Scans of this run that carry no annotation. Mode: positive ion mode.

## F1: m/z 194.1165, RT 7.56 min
质荷比|相对强度
98.984|111
119.962|82
120.908|54
126.972|139
131.007|100
135.043|428
151.069|68
178.985|71
194.114|999

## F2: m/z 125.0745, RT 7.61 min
质荷比|相对强度
84.959|799
95.022|300
110.057|250
125.071|999

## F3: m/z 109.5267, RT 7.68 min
质荷比|相对强度
78.000|264
87.004|999
88.024|353
96.013|431
96.084|304
99.015|676

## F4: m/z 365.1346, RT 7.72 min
质荷比|相对强度
164.931|143
169.016|72
178.975|99
191.110|89
225.118|78
246.989|102
248.000|75
253.021|85
258.068|82
289.061|75
290.181|102
304.073|92
312.078|106
326.949|89
342.666|82
359.673|68
363.225|78
365.133|999

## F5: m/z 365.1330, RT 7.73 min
质荷比|相对强度
87.048|36
135.000|51
149.011|48
160.920|44
174.988|44
204.959|63
210.156|65
221.995|36
303.020|67
305.172|63
327.148|44
331.066|80
339.217|120
351.687|42
357.177|40
358.223|51
363.237|42
365.132|999

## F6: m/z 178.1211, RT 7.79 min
质荷比|相对强度
91.055|86
117.954|57
136.052|106
149.011|130
159.010|65
167.013|122
176.009|139
178.120|999

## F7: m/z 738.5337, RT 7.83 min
质荷比|相对强度
126.023|482
128.011|138
142.899|135
251.097|138
319.243|149
337.254|230
338.251|138
355.213|128
355.262|170
383.091|128
462.259|326
463.266|421
480.191|124
480.272|999
481.268|220
481.306|163
482.278|128
498.287|613

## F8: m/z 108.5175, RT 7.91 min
质荷比|相对强度
77.001|330
81.035|340
87.006|999
95.008|299
96.009|350
105.013|196
105.029|330

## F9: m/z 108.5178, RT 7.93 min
质荷比|相对强度
87.005|999
93.023|999
105.032|999

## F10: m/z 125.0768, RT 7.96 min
质荷比|相对强度
84.959|553
102.969|294
108.982|366
110.037|250
125.073|999

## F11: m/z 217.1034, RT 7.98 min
质荷比|相对强度
156.980|170
167.031|170
175.950|184
191.181|78
195.066|51
196.088|138
198.959|78
200.014|134
212.990|129
215.037|83
215.129|157
217.101|999

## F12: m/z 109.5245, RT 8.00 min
质荷比|相对强度
78.003|382
87.006|999
95.011|407
97.031|432
99.012|567

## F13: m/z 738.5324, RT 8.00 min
质荷比|相对强度
126.025|358
161.137|108
178.891|95
309.254|113
328.208|85
337.250|136
462.260|219
480.225|131
480.277|999
481.270|245
482.272|157
498.285|450
499.284|100
499.588|85
521.372|88
595.249|90
715.346|95
736.147|85

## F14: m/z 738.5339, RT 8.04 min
质荷比|相对强度
126.021|344
161.135|81
183.086|104
185.123|115
249.160|97
337.254|357
340.025|86
343.041|94
355.264|172
435.213|83
462.261|141
480.196|86
480.277|999
481.277|561
482.295|97
498.298|164
643.299|83
719.234|86

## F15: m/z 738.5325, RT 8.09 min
质荷比|相对强度
126.022|528
147.112|154
208.063|110
211.145|154
223.152|122
337.253|282
338.280|145
355.266|148
462.269|344
463.269|139
469.718|127
480.026|130
480.280|999
481.275|450
482.263|148
498.283|708
499.284|142
725.950|119

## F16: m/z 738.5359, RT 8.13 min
质荷比|相对强度
126.020|757
159.117|374
285.179|149
293.980|140
349.787|145
355.266|242
356.267|306
380.181|149
444.117|145
462.280|298
464.273|196
480.288|999
481.287|655
482.280|247
498.285|774
499.325|149
544.227|157
554.240|170

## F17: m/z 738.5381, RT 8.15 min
质荷比|相对强度
126.022|391
160.122|101
168.035|111
169.016|184
192.145|132
319.240|127
337.250|191
355.265|246
462.269|202
463.297|114
463.421|109
478.328|96
480.273|999
481.277|437
482.296|150
498.282|230
499.306|160
577.061|104

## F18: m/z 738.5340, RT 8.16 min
质荷比|相对强度
126.023|690
159.120|102
208.065|97
337.253|195
355.253|76
451.255|83
455.548|95
462.263|185
463.265|140
480.278|999
481.280|274
482.288|88
498.286|433
499.284|193
536.233|93
605.019|88
674.118|78
733.667|88

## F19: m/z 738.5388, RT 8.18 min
质荷比|相对强度
126.021|239
211.150|63
253.204|75
319.248|65
328.161|61
335.233|61
337.252|170
338.259|95
355.265|148
462.273|162
463.270|140
480.279|999
481.282|178
498.287|209
499.285|152
536.231|85
692.205|71
720.518|75

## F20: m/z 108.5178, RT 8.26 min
质荷比|相对强度
86.508|91
87.007|112
96.766|112
97.511|245
98.512|999
103.028|54

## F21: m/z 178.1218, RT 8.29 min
质荷比|相对强度
112.990|59
117.955|81
119.048|99
131.001|136
135.021|132
138.949|70
140.987|77
142.002|73
147.047|110
149.009|261
155.972|77
159.007|55
159.959|55
168.023|107
178.120|999

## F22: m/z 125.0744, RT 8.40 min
质荷比|相对强度
80.045|874
84.959|999
115.963|593
116.974|937
120.976|906

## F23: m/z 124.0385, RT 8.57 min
质荷比|相对强度
123.040|54
123.058|52
123.091|138
123.963|29
124.039|999
124.086|435

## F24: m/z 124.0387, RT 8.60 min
质荷比|相对强度
113.962|45
124.039|999

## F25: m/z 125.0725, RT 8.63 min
质荷比|相对强度
84.902|289
84.959|666
85.121|263
117.024|245
125.076|999

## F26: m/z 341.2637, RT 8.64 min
质荷比|相对强度
80.946|68
109.107|169
135.003|119
141.051|95
159.105|149
205.979|68
222.943|68
239.043|75
239.146|58
242.036|105
260.953|78
282.116|102
319.982|68
325.241|64
331.214|81
339.161|190
339.303|112
341.265|999

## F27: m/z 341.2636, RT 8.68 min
质荷比|相对强度
107.968|73
175.033|52
190.118|70
230.955|88
255.068|39
266.900|75
279.160|91
283.056|99
283.111|52
293.336|57
294.956|80
297.088|83
304.200|88
321.274|47
331.160|60
333.195|49
339.221|67
341.265|999

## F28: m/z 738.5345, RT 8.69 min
质荷比|相对强度
126.022|198
135.012|64
135.116|93
136.075|84
145.098|75
147.119|71
160.120|82
199.142|82
208.058|66
217.156|88
337.254|358
355.265|180
356.262|79
462.268|189
463.276|132
480.280|999
498.283|361
499.295|192

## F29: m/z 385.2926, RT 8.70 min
质荷比|相对强度
99.054|54
123.055|60
168.037|52
172.993|43
178.928|77
181.114|95
202.109|50
232.978|45
265.146|52
267.040|54
318.913|62
321.200|41
323.148|52
331.217|58
336.962|69
355.207|56
363.232|60
385.290|999

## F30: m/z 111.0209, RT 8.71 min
质荷比|相对强度
78.080|188
87.005|999
89.008|262
96.010|982
97.012|279
99.013|819
99.947|139
106.013|385

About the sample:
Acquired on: maXis
Study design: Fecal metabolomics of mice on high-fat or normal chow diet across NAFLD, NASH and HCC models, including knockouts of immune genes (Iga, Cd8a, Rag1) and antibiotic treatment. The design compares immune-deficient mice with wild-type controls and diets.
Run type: blank
Method: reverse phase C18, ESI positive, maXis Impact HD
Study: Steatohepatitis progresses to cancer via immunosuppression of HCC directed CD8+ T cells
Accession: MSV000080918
